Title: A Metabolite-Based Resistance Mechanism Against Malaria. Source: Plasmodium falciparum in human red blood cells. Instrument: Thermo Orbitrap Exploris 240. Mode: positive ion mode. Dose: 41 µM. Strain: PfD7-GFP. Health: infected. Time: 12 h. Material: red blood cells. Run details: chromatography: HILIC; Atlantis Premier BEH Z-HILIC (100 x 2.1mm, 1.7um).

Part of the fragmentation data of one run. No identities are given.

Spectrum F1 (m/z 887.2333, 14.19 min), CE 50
392.146 309
173.708 345
120.081 392
119.238 282
112.794 300
110.071 999

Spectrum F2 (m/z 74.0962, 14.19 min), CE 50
74.096 999
46.065 115

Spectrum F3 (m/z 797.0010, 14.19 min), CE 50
767.453 788
726.375 591
654.358 999
553.300 828
540.940 498
425.219 628
415.422 607
413.580 428

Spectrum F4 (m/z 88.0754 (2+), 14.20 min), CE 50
88.076 999
80.481 79
79.506 81
70.065 567
66.321 89
49.360 82
43.054 106
43.018 216
42.034 94
40.435 81

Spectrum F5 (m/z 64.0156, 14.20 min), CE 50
56.573 999

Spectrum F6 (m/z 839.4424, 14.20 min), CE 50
129.103 696
120.081 463
110.071 999
107.029 338

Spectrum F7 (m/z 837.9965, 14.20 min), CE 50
409.925 639
191.798 676
144.173 572
110.071 999

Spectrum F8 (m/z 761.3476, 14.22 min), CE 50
669.012 616
658.202 623
138.935 574
110.071 999
84.081 641

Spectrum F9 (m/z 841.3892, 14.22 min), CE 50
820.474 254
804.764 256
795.421 296
772.939 455
768.446 448
767.440 999
749.443 400
655.363 327
654.359 912
636.847 342
553.314 462
538.226 404
476.263 282
467.190 376
466.279 277
441.193 257
417.211 282
400.162 251

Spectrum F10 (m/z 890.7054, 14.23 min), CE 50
866.513 433
820.487 374
777.429 296
772.431 379
768.447 512
767.442 999
750.430 249
733.421 222
655.364 442
654.360 861
637.329 238
607.350 224
553.312 557
524.251 250
523.233 212
467.185 329
445.209 285
441.196 275

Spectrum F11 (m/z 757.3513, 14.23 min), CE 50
754.698 775
654.354 999
538.237 744
531.308 670
508.064 700
467.185 584
452.572 618
424.194 615

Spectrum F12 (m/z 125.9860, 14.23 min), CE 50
108.045 999
84.960 968
40.002 551

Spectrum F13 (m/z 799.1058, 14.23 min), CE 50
5993.196 999
1398.963 836

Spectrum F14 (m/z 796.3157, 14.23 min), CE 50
529.241 838
490.278 999
426.757 821
403.921 800

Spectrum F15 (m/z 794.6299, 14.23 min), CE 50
661.929 999
474.472 846
131.850 807
129.514 756
91.468 713
87.235 759

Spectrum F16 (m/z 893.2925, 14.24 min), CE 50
717.530 999
467.402 821

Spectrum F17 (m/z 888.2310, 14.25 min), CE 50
724.647 378
276.777 332
260.842 351
110.072 999

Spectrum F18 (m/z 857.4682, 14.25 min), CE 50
228.427 338
129.102 837
120.081 294
110.071 999
99.481 239

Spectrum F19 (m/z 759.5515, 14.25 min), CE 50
680.651 999

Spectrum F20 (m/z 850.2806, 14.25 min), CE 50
129.102 199
120.081 214
110.071 999
93.045 86

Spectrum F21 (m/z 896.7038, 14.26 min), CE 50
861.526 803
710.374 764
707.122 731
700.420 721
663.830 784
594.432 895
583.078 751
555.312 728
511.342 815
494.630 723
484.574 777
483.323 844
474.059 729
473.717 784
466.272 999
459.309 865
445.617 713
440.179 833

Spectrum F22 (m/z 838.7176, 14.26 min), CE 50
754.124 320
501.921 371
335.746 313
143.867 338
120.081 333
110.071 999

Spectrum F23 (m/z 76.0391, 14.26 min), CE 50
76.040 999
72.388 533
66.675 577
65.902 544
60.330 516
57.330 515
53.098 502
52.376 488
48.470 497
46.677 518
45.778 505
45.047 482
43.792 531
42.736 554
42.649 496
42.374 551
41.518 511
41.190 490

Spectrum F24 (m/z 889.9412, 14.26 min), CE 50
815.883 864
749.438 759
654.350 999
600.295 726

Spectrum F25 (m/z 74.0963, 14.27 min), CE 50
74.096 999
46.065 109

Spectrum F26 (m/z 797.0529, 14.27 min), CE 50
794.742 581
794.012 408
767.904 494
767.446 999
756.406 566
750.426 405
655.363 393
654.356 998
636.861 348
595.362 434
553.310 776

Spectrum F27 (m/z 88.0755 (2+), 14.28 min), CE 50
139.828 120
130.840 79
88.076 999
78.210 112
73.293 91
70.065 497
62.117 88
56.287 82
43.018 220

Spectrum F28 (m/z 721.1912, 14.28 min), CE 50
659.068 898
550.911 978
482.024 929
400.346 999

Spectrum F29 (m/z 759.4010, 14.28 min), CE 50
401.181 999

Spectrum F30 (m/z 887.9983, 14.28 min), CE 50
671.452 441
120.081 606
118.131 488
110.072 999

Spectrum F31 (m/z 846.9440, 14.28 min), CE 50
740.625 999

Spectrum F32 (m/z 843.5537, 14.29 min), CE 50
767.443 999
625.351 637
496.333 665
440.520 597

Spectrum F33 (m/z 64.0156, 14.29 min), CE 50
57.170 999

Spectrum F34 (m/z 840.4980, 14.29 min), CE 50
654.344 999

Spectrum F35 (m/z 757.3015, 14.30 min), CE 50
699.220 780
538.224 999
467.187 847

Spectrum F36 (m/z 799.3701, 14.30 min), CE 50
573.517 868
553.312 999

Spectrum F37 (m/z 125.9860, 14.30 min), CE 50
122.872 494
108.044 999
84.960 732
58.929 588
48.069 534

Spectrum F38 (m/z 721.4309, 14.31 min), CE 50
410.227 999

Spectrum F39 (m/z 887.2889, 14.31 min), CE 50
883.931 411
242.363 388
167.230 356
153.381 332
110.071 999

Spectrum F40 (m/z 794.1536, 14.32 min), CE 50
269.049 924
116.939 982
114.015 932
110.072 999

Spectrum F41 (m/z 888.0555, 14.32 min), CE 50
764.375 699
259.170 612
155.062 588
122.994 559
110.071 999

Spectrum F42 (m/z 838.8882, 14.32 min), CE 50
579.159 306
498.813 303
324.286 306
217.018 286
204.239 322
166.009 341
136.076 381
129.103 320
120.080 320
110.072 999

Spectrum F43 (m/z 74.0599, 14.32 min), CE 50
74.060 71
46.065 999

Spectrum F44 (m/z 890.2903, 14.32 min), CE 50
879.101 270
866.490 429
842.484 238
820.479 374
795.418 279
775.420 246
767.446 999
749.448 258
726.379 245
655.365 285
654.360 999
637.328 410
553.305 300
538.229 231
497.210 233
483.620 212
441.184 257
400.161 261

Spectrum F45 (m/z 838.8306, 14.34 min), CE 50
691.778 368
366.083 371
227.977 387
121.832 319
120.081 453
110.071 999

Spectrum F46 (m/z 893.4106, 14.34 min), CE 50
877.069 999
820.495 795

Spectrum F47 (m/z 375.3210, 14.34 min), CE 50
363.438 854
99.969 751
87.274 999
76.707 856
55.006 792

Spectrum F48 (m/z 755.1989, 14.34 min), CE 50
347.267 692
228.432 999
161.867 676
99.089 722
94.272 782
85.347 667

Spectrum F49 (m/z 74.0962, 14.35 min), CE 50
74.096 999
46.065 94

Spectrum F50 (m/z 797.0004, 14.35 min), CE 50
772.424 370
767.446 915
693.378 425
654.359 999
637.326 373
553.312 336
550.311 337

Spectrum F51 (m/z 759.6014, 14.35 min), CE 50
1108.057 861
823.719 999

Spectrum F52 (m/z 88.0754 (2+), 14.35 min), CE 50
113.921 94
88.076 999
81.611 96
75.407 92
70.065 533
43.018 196
40.228 90

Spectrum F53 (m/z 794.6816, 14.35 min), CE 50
410.483 539
299.524 447
228.425 999
117.318 448
110.072 619
102.225 439
94.224 548

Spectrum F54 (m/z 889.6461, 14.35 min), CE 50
425.804 999

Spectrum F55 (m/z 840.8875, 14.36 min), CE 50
829.702 377
826.683 391
823.187 304
820.487 342
814.457 322
808.447 310
788.430 315
769.415 344
768.444 407
767.448 961
759.919 319
749.446 396
654.360 999
581.329 300
553.308 388
524.250 315
467.185 287
441.189 330

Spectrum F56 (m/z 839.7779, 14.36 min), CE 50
439.545 221
228.424 213
166.026 198
110.071 999
97.269 174
92.813 195
90.455 181

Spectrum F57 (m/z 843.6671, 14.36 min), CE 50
839.235 999
493.296 734
464.749 793

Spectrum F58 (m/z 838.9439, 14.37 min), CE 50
723.140 369
567.523 374
466.148 382
402.191 380
169.049 422
153.103 376
120.080 430
110.071 999

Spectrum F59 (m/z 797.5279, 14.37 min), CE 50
772.426 556
768.435 564
767.437 821
749.450 695
728.925 525
654.359 999
491.885 407
467.185 719

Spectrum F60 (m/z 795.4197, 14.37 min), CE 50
536.309 559
515.192 560
252.887 486
110.071 999
86.081 505
